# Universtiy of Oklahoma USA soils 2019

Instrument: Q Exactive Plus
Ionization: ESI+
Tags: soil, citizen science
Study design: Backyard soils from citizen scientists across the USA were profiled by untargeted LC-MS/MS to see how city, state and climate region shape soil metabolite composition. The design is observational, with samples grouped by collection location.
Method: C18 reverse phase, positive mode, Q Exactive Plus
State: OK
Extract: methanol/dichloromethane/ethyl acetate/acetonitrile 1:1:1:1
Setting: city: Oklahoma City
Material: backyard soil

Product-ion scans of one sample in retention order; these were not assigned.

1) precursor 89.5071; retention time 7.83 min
61.0292;14 | 71.0691;6 | 72.0450;10 | 72.0814;100

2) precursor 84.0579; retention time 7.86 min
56.0502;70 | 84.0559;100

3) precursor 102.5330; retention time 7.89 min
56.9655;100 | 70.0132;13 | 79.0184;43 | 88.0236;17

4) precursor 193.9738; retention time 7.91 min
58.0658;30 | 107.0494;18 | 135.0440;100 | 176.0701;4

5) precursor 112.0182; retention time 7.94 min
77.0134;3 | 79.9970;8 | 84.0814;3 | 88.0046;3 | 89.0023;100 | 98.0076;66 | 101.0117;9 | 112.0180;18

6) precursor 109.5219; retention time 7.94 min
69.0453;7 | 72.9376;5 | 77.9993;14 | 86.0065;3 | 87.0044;100 | 96.0096;11 | 98.0139;9

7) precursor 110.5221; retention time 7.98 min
56.9655;4 | 69.0453;11 | 70.0656;5 | 72.9376;6 | 77.9991;12 | 78.9993;3 | 87.0044;100 | 88.0046;76 | 90.9477;6 | 93.0451;3 | 96.0096;11 | 97.0098;40 | 99.0134;12

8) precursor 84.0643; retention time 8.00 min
56.0502;100

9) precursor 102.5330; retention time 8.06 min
56.9655;100 | 70.0132;8 | 79.0184;32 | 88.0237;18

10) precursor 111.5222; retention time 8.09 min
70.0659;5 | 88.0047;100 | 89.0023;43 | 97.0099;54 | 98.0076;18 | 100.0148;3

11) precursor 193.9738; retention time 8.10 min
58.0658;27 | 107.0494;21 | 135.0440;100 | 176.0702;4

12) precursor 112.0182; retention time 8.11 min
79.9969;4 | 88.0047;8 | 89.0023;100 | 98.0075;61 | 100.0126;3 | 101.0114;7 | 112.0181;30

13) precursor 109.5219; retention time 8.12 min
69.0453;10 | 72.9376;5 | 74.9982;4 | 77.9992;15 | 86.0069;3 | 87.0044;100 | 90.9482;3 | 93.0450;3 | 96.0096;15 | 98.0139;14

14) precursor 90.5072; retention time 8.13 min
60.0834;6 | 72.0813;100 | 81.7155;6

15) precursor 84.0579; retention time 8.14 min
56.0502;56 | 84.0559;100

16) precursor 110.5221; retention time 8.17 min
69.0454;10 | 70.0657;4 | 72.9377;5 | 77.9994;8 | 78.9994;6 | 83.0608;4 | 87.0045;82 | 88.0046;100 | 90.9481;6 | 93.0451;4 | 96.0097;8 | 97.0098;58 | 99.0135;7

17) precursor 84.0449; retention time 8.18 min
56.0502;18 | 84.0449;100

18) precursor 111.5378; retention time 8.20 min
70.0657;3 | 78.9992;3 | 88.0046;100 | 89.0024;65 | 97.0097;37 | 98.0076;41 | 100.0137;4 | 109.0195;4

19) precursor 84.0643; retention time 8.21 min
56.0502;100 | 57.0705;5

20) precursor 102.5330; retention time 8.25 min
56.9655;100 | 59.0610;3 | 70.0134;4 | 79.0184;46 | 88.0236;24

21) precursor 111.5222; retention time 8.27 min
70.0656;6 | 88.0046;100 | 89.0023;36 | 97.0099;55 | 98.0076;26 | 106.0150;3

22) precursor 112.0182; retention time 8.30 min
79.9971;6 | 88.0047;8 | 89.0024;100 | 98.0077;59 | 100.0114;5 | 101.0112;6 | 112.0182;35

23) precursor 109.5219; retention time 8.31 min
67.0551;3 | 69.0453;10 | 72.9378;4 | 74.9981;3 | 77.9992;11 | 86.0069;5 | 87.0044;100 | 89.0090;4 | 90.9482;4 | 93.0451;5 | 96.0097;11 | 98.0139;18

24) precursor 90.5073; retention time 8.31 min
70.0659;8 | 72.0813;100 | 73.0844;5

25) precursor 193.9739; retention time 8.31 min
58.0659;27 | 107.0494;19 | 135.0441;100 | 176.0702;4

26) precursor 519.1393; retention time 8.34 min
73.0474;38 | 91.0578;46 | 114.0736;15 | 149.0450;25 | 167.0554;42 | 225.0426;13 | 239.0950;4 | 266.9990;22 | 281.0507;20 | 283.0288;18 | 299.0613;100 | 344.9752;28 | 359.0269;9 | 415.0365;21

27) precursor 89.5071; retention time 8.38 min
61.0290;7 | 70.0658;6 | 72.0452;8 | 72.0813;100

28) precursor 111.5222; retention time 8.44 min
70.0658;5 | 88.0046;100 | 89.0023;44 | 97.0098;54 | 98.0076;25

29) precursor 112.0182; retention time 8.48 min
79.9973;5 | 88.0048;7 | 89.0024;100 | 98.0076;59 | 100.0127;5 | 101.0112;5 | 112.0182;31

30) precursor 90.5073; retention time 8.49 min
65.0392;4 | 68.0935;4 | 72.0813;100

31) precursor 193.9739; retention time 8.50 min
58.0658;33 | 107.0493;24 | 135.0439;100

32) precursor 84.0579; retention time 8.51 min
56.0502;71 | 57.0536;4 | 60.0531;3 | 84.0559;100

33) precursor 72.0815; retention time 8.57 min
52.9672;1 | 53.0392;1 | 55.0186;3 | 55.0550;38 | 56.0092;1 | 56.0503;1 | 57.0580;11 | 68.5016;1 | 72.0813;100

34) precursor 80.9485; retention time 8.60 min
54.0346;100 | 73.9507;6 | 79.0548;11 | 80.9483;30

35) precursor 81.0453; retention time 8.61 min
54.0346;100 | 79.0549;27 | 81.0451;96

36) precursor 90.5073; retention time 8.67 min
70.0657;5 | 72.0813;100 | 73.0851;4 | 75.0695;4

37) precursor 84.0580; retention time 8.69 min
56.0502;43 | 57.0535;14 | 58.9159;2 | 84.0560;100

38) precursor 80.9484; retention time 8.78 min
54.0345;100 | 65.9035;5 | 68.9541;4 | 79.0547;10 | 80.9483;21

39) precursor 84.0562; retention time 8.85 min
56.0502;62 | 57.0535;28 | 71.8784;4 | 71.8821;2 | 84.0560;100

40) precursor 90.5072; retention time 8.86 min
51.9492;5 | 63.9420;5 | 70.0656;10 | 72.0813;100

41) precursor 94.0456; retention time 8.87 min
62.0244;5 | 71.0296;100 | 80.0348;8 | 83.0385;6 | 94.0454;21

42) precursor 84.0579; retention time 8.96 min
56.0502;54 | 57.0536;41 | 67.0548;3 | 69.0578;3 | 84.0560;100

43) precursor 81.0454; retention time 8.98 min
54.0346;100 | 79.0547;6 | 81.0452;71

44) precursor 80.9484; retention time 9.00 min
54.0346;100 | 79.0547;5 | 80.9484;11

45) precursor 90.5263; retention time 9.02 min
52.0060;6 | 56.9800;5 | 72.0812;100

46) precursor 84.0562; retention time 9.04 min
55.0547;2 | 56.0502;58 | 57.0536;49 | 84.0561;100

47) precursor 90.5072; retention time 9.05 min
60.4221;4 | 67.5969;5 | 72.0813;100

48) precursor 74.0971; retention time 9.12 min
56.0502;14 | 57.0341;2 | 57.0705;4 | 74.0970;100

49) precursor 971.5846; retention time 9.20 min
203.1435;10 | 219.1741;43 | 301.1765;24 | 369.2029;31 | 371.2202;5 | 413.2298;7 | 443.2408;9 | 459.2359;10 | 677.3951;17 | 694.3668;11 | 733.4292;10 | 734.4359;15 | 895.5313;7 | 897.5082;8 | 915.5192;7 | 923.5685;12 | 938.5859;100 | 971.5826;95

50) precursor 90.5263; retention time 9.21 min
72.0448;8 | 72.0813;100 | 88.1051;5

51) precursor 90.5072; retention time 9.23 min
72.0450;5 | 72.0813;100

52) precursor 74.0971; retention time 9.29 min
56.0502;21 | 57.0341;2 | 57.0706;3 | 74.0969;100

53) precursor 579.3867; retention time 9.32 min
51.9339;2 | 77.0640;2 | 84.9058;2 | 109.1015;2 | 190.2346;2 | 208.0557;2 | 218.9667;2 | 233.1352;2 | 382.7666;2 | 517.0956;2 | 579.3854;100

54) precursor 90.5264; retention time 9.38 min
62.8973;5 | 65.0395;7 | 72.0813;100 | 72.9621;6

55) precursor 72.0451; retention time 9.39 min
55.0186;9 | 55.0550;100 | 56.0502;5 | 57.0580;30 | 72.0449;44

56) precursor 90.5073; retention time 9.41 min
62.9825;4 | 72.0448;8 | 72.0813;100

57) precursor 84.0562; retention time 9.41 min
56.0502;60 | 57.0536;100 | 84.0562;53

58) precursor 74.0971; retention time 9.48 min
56.0502;31 | 57.0342;2 | 57.0706;4 | 74.0969;100

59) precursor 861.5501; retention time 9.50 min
83.0496;23 | 107.0494;71 | 121.0648;3 | 147.0803;15 | 149.0595;19 | 159.0802;8 | 163.1116;100 | 205.1222;6 | 219.1741;13 | 415.1745;38 | 471.2373;26 | 527.3000;24 | 563.2269;10 | 581.2371;8 | 619.2884;6 | 675.3518;5 | 731.4100;4 | 861.5476;7

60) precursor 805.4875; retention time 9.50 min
83.0496;21 | 107.0494;67 | 121.0648;3 | 147.0803;17 | 149.0596;18 | 159.0804;5 | 163.1116;100 | 205.1225;5 | 219.1741;6 | 415.1744;38 | 471.2373;24 | 527.3002;19 | 563.2269;9 | 619.2913;4 | 675.3519;4
